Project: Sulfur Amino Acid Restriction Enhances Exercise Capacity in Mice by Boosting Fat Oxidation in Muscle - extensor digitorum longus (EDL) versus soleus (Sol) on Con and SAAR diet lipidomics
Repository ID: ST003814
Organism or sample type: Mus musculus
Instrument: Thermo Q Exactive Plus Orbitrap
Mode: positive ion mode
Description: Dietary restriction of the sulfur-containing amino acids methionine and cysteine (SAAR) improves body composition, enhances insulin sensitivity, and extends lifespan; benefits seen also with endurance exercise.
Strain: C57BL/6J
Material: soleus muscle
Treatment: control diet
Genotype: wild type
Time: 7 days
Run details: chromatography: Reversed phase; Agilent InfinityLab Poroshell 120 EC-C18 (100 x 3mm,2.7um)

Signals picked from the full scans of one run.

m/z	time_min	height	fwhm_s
454.425	8.56	1.2e6	11
544.337	8.56	1.0e6	10
480.441	8.56	9.1e5	11
706.452	8.56	6.7e5	10
305.282	8.56	5.2e5	10
330.242	8.56	3.0e5	8
269.190	8.58	1.9e6	10
440.373	8.58	6.8e5	13
564.329	8.58	4.0e5	13
711.504	8.58	3.7e5	10
271.242	8.61	2.1e6	16
526.431	8.61	2.0e6	11
372.229	8.61	1.8e6	10
346.273	8.61	5.0e5	14
393.336	8.61	4.7e5	20
345.239	8.61	3.4e5	10
329.245	8.63	2.3e6	20
363.310	8.63	1.9e6	10
380.336	8.63	1.6e6	10
406.367	8.63	1.5e6	21
400.320	8.63	9.2e5	21
265.195	8.63	7.5e5	13
283.263	8.63	7.4e5	70
482.419	8.63	5.5e5	24
385.292	8.63	5.1e5	8
510.451	8.63	4.1e5	18
516.441	8.63	3.9e5	8
689.491	8.63	3.8e5	10
552.498	8.63	3.8e5	11
465.393	8.63	3.8e5	13
310.237	8.63	3.6e5	8
760.577	8.63	3.1e5	11
490.249	8.63	3.0e5	8
500.430	8.63	3.0e5	52
902.538	8.65	9.2e5	46
325.310	8.65	6.9e5	11
451.378	8.65	5.5e5	17
453.393	8.65	3.3e5	14
411.346	8.65	3.1e5	16
375.325	8.65	2.6e5	20
372.347	8.68	6.7e5	10
667.478	8.68	3.8e5	8
356.352	8.68	2.8e5	8
293.247	8.70	2.3e6	25
344.315	8.70	7.1e5	11
380.352	8.70	6.2e5	18
480.308	8.70	5.6e5	11
716.551	8.70	3.9e5	14
884.528	8.70	3.9e5	61
690.457	8.70	3.6e5	10
482.405	8.72	2.1e6	13
299.258	8.72	1.6e6	32
416.336	8.72	1.3e6	18
253.252	8.72	1.1e6	31
480.345	8.72	9.6e5	8
482.360	8.72	9.2e5	10
394.367	8.72	9.2e5	16
484.436	8.72	4.6e5	23
498.415	8.72	4.5e5	51
437.362	8.72	3.3e5	61
273.257	8.72	2.6e5	8
994.550	8.72	2.6e5	25
650.439	8.75	4.8e5	14
903.542	8.75	4.5e5	45
645.465	8.75	3.7e5	10
963.563	8.75	2.6e5	33
587.232	8.75	2.6e5	8
319.284	8.77	1.7e6	10
439.378	8.77	1.3e6	14
510.355	8.77	1.2e6	11
456.404	8.77	9.2e5	16
341.266	8.77	8.1e5	10
538.483	8.77	6.3e5	16
461.360	8.77	4.9e5	14
336.310	8.77	3.3e5	8
672.525	8.80	5.5e5	16
886.544	8.80	3.6e5	71
623.452	8.80	3.5e5	10
285.161	8.80	3.4e5	7
450.355	8.80	2.9e5	8
352.320	8.82	2.1e6	13
334.237	8.82	1.3e6	8
393.372	8.82	7.1e5	10
333.299	8.82	6.9e5	24
293.208	8.82	5.2e5	8
375.362	8.82	3.8e5	8
726.418	8.82	2.8e5	10
732.444	8.82	2.8e5	13
601.439	8.82	2.6e5	8
631.469	8.84	7.2e5	7
293.174	8.84	5.0e5	11
395.351	8.84	4.8e5	24
952.503	8.84	4.3e5	27
962.560	8.84	4.2e5	48
672.423	8.84	4.2e5	11
388.105	8.84	3.6e5	11
374.303	8.84	3.3e5	13
443.334	8.84	3.0e5	11
868.533	8.84	2.7e5	69
350.326	8.84	2.6e5	28
438.378	8.87	2.1e6	13
350.198	8.87	1.8e6	10
384.383	8.87	7.9e5	11
317.153	8.87	6.0e5	14
377.232	8.87	4.1e5	9
920.513	8.87	3.3e5	61
526.446	8.87	3.0e5	79
686.438	8.87	2.7e5	17
276.172	8.87	2.6e5	10
323.175	8.89	1.7e6	9
438.297	8.89	1.2e6	9
409.367	8.89	9.4e5	28
322.167	8.89	8.3e5	9
628.499	8.89	7.5e5	14
664.418	8.89	6.4e5	11
391.356	8.89	4.6e5	13
407.351	8.89	3.7e5	62
385.378	8.89	3.0e5	9
579.426	8.89	2.7e5	10
285.242	8.89	2.7e5	27
506.280	8.91	2.2e6	10
337.252	8.91	6.5e5	13
333.278	8.91	4.8e5	18
680.413	8.91	3.4e5	21
337.191	8.94	4.7e5	10
704.449	8.96	4.7e5	10
339.325	8.98	2.4e6	11
323.294	8.98	2.0e6	10
313.214	8.98	1.1e6	14
584.473	8.98	9.5e5	14
267.268	8.98	8.4e5	57
337.310	8.98	4.2e5	31
311.200	8.98	4.0e5	9
265.195	8.98	3.7e5	10
696.445	8.98	3.7e5	10
624.387	8.98	3.6e5	10
251.179	8.98	3.3e5	14
340.393	9.01	1.5e6	11
394.352	9.01	1.1e6	10
377.326	9.01	5.8e5	13
399.308	9.01	3.3e5	11
512.467	9.01	3.0e5	33
269.187	9.01	2.6e5	17
442.389	9.03	1.4e6	14
554.176	9.03	1.4e6	9
251.046	9.03	8.2e5	9
371.101	9.03	7.5e5	10
259.169	9.03	5.3e5	11
338.269	9.03	4.5e5	10
315.232	9.03	4.5e5	24
343.224	9.03	4.0e5	11
298.274	9.03	3.2e5	9
704.436	9.06	8.4e5	9
690.457	9.06	5.3e5	13
508.472	9.06	4.5e5	24
608.392	9.08	2.4e6	16
433.331	9.08	1.1e6	10
464.313	9.08	8.4e5	9
357.278	9.08	7.8e5	18
415.320	9.08	4.5e5	11
512.430	9.08	4.4e5	82
540.447	9.10	1.2e6	14
277.213	9.10	1.1e6	9
426.394	9.10	5.5e5	26
473.323	9.10	4.0e5	10
255.231	9.10	3.4e5	16
822.500	9.10	3.2e5	11
835.585	9.10	2.8e5	11
604.360	9.13	5.6e5	10
355.263	9.13	5.4e5	73
654.397	9.13	5.4e5	10
418.331	9.13	3.0e5	11
325.213	9.15	1.1e6	13
402.336	9.15	5.4e5	16
333.315	9.15	5.2e5	16
813.572	9.15	3.8e5	10
341.208	9.15	3.4e5	11
337.346	9.15	3.3e5	10
348.289	9.15	2.6e5	13
622.407	9.17	3.9e5	14
324.232	9.17	3.0e5	8
784.577	9.17	2.7e5	17
420.331	9.20	2.3e6	8
263.236	9.20	2.1e6	27
362.185	9.20	2.1e6	8
468.441	9.20	5.8e5	24
804.488	9.20	5.6e5	10
425.287	9.20	5.4e5	10
297.278	9.20	5.2e5	52
355.281	9.20	4.2e5	13
644.391	9.20	3.7e5	10
427.389	9.20	3.6e5	8
694.428	9.20	3.5e5	10
379.237	9.20	3.4e5	8
562.326	9.20	2.9e5	7
328.284	9.20	2.5e5	6
566.345	9.22	2.2e6	14
496.420	9.22	1.5e6	13
421.367	9.22	1.3e6	24
791.559	9.22	4.0e5	10
280.263	9.22	3.1e5	11
282.279	9.22	2.8e5	10
413.208	9.22	2.8e5	7
403.305	9.22	2.7e5	17
315.174	9.24	1.2e6	10
363.206	9.24	5.6e5	11
769.546	9.24	4.9e5	10
389.268	9.24	4.6e5	10
337.156	9.24	3.1e5	8
686.540	9.24	2.5e5	7
259.242	9.27	1.1e6	14
269.247	9.27	1.1e6	10
650.402	9.27	7.2e5	13
660.423	9.27	4.3e5	11
740.551	9.27	4.1e5	21
580.360	9.27	2.5e5	16
375.322	9.29	2.2e6	10
452.445	9.29	1.3e6	10
697.644	9.29	9.6e5	10
370.367	9.29	9.1e5	10
398.398	9.29	7.7e5	10
634.407	9.29	4.8e5	18
426.430	9.29	3.1e5	8
790.509	9.29	2.8e5	10
299.200	9.32	2.3e6	11
747.533	9.32	5.8e5	10
712.454	9.32	4.1e5	8
321.182	9.32	3.6e5	8
876.661	9.32	3.2e5	8
379.284	9.32	3.1e5	10
652.418	9.32	2.9e5	11
304.263	9.32	2.6e5	10
300.289	9.34	1.5e6	8
295.263	9.34	8.3e5	35
365.341	9.34	6.6e5	16
816.718	9.34	5.8e5	10
674.438	9.34	5.0e5	13
253.195	9.34	4.8e5	24
775.666	9.34	4.4e5	11
642.514	9.34	3.0e5	8
762.671	9.34	3.0e5	8
285.278	9.34	2.6e5	17
739.595	9.36	1.9e6	15
405.333	9.36	1.6e6	10
452.394	9.36	1.6e6	13
725.520	9.36	7.0e5	8
696.525	9.36	5.7e5	20
550.386	9.36	4.4e5	10
347.294	9.36	4.0e5	66
504.306	9.36	3.6e5	10
347.330	9.36	3.6e5	8
425.398	9.36	3.3e5	11
510.488	9.39	1.8e6	13
440.409	9.39	1.3e6	13
496.472	9.39	9.0e5	13
445.365	9.39	5.0e5	15
277.252	9.39	3.4e5	66
311.255	9.39	2.8e5	10
341.304	9.41	1.1e6	10
253.252	9.41	9.7e5	10
703.507	9.41	6.6e5	10
277.213	9.41	6.6e5	10
522.488	9.41	6.4e5	13
524.503	9.41	5.9e5	13
832.635	9.41	4.0e5	10
257.190	9.41	3.8e5	14
405.372	9.41	3.7e5	14
582.457	9.41	2.9e5	8
720.467	9.43	1.1e6	8
608.355	9.43	7.2e5	13
465.274	9.46	8.6e5	10
524.467	9.46	3.9e5	18
598.489	9.46	3.4e5	10
592.360	9.46	3.3e5	8
518.369	9.46	3.0e5	10
554.477	9.46	2.9e5	122
618.376	9.46	2.7e5	8
403.320	9.46	2.6e5	17
283.205	9.48	2.1e6	10
681.494	9.48	6.8e5	11
652.499	9.48	6.1e5	20
788.609	9.48	4.9e5	8
437.398	9.48	3.3e5	28
931.573	9.48	3.3e5	44
632.392	9.48	3.2e5	11
435.383	9.48	3.2e5	18
495.440	9.48	2.9e5	13
542.478	9.48	2.5e5	59
674.462	9.50	2.5e6	10
654.332	9.50	1.2e6	10
637.305	9.50	1.1e6	10
315.252	9.50	8.4e5	10
307.203	9.50	7.8e5	13
347.258	9.50	7.6e5	10
595.376	9.50	6.9e5	7
325.156	9.50	4.0e5	10
337.234	9.50	3.8e5	8
331.164	9.50	3.6e5	10
453.395	9.50	3.4e5	22
912.559	9.50	2.9e5	48
493.425	9.50	2.9e5	20
386.305	9.50	2.7e5	10
870.548	9.53	1.8e6	34
417.336	9.53	1.2e6	14
408.368	9.53	1.0e6	13
457.329	9.53	7.7e5	10
852.538	9.53	6.8e5	31
679.417	9.53	6.3e5	8
806.504	9.53	5.2e5	14
475.376	9.53	5.2e5	11
413.323	9.53	4.6e5	10
435.346	9.53	3.3e5	17
267.210	9.55	1.8e6	11
376.318	9.55	9.2e5	8
354.336	9.55	7.1e5	15
892.530	9.55	7.1e5	8
659.481	9.55	6.8e5	10
336.326	9.55	6.4e5	11
930.570	9.55	6.2e5	48
391.341	9.55	5.5e5	13
423.214	9.55	5.2e5	29
345.180	9.55	4.9e5	10
278.245	9.55	4.7e5	8
645.388	9.55	4.6e5	7
483.271	9.55	4.5e5	32
267.151	9.55	3.6e5	11
349.271	9.55	3.4e5	22
399.325	9.55	3.3e5	14
295.205	9.55	2.9e5	8
838.124	9.55	2.7e5	10
419.349	9.57	8.2e5	8
503.407	9.57	6.4e5	17
367.357	9.57	5.4e5	11
348.287	9.57	3.9e5	7
554.463	9.57	3.8e5	8
678.469	9.57	3.3e5	13
896.564	9.57	2.7e5	67
533.418	9.57	2.6e5	17
317.247	9.60	1.4e6	13
326.305	9.60	1.0e6	10
637.468	9.60	6.8e5	10
446.347	9.60	5.0e5	15
744.583	9.60	4.6e5	10
293.283	9.60	4.4e5	28
888.523	9.60	3.2e5	69
700.441	9.60	3.0e5	8
481.425	9.62	7.5e5	17
608.473	9.62	5.7e5	20
451.303	9.62	5.5e5	17
372.347	9.62	5.3e5	11
335.294	9.62	4.3e5	42
580.530	9.62	3.8e5	21
846.549	9.62	3.0e5	36
510.392	9.62	2.6e5	8
498.452	9.64	9.1e5	18
400.378	9.64	3.6e5	10
291.268	9.67	1.4e6	27
458.384	9.67	1.1e6	21
538.387	9.67	8.4e5	10
429.321	9.67	7.5e5	15
615.455	9.67	5.8e5	8
309.218	9.67	4.3e5	20
540.462	9.67	3.1e5	140
494.405	9.67	2.6e5	10
337.213	9.69	1.7e6	10
323.198	9.69	8.8e5	28
435.419	9.69	7.6e5	10
281.190	9.69	5.9e5	10
369.336	9.69	5.4e5	14
297.221	9.69	4.7e5	10
700.557	9.69	4.6e5	8
315.232	9.69	4.5e5	11
475.412	9.69	4.0e5	10
700.455	9.69	3.0e5	10
466.249	9.69	2.9e5	8
332.258	9.69	2.6e5	11
456.404	9.71	1.1e6	11
369.297	9.71	8.2e5	11
318.242	9.71	6.1e5	18
270.279	9.71	4.9e5	14
510.436	9.71	4.0e5	8
359.195	9.71	3.8e5	18
673.420	9.71	3.5e5	7
347.315	9.74	8.4e5	10
593.442	9.74	5.9e5	10
364.342	9.74	4.2e5	10
687.603	9.74	4.2e5	14
321.240	9.76	2.3e6	10
313.273	9.76	1.9e6	11
628.194	9.76	1.8e6	10
353.266	9.76	1.4e6	8
281.247	9.76	1.2e6	10
331.284	9.76	6.4e5	8
564.447	9.76	4.4e5	24
790.510	9.76	3.7e5	13
251.046	9.78	6.5e5	15
679.634	9.78	4.0e5	11
466.329	9.81	7.7e5	8
468.440	9.81	6.1e5	26
451.414	9.81	5.5e5	29
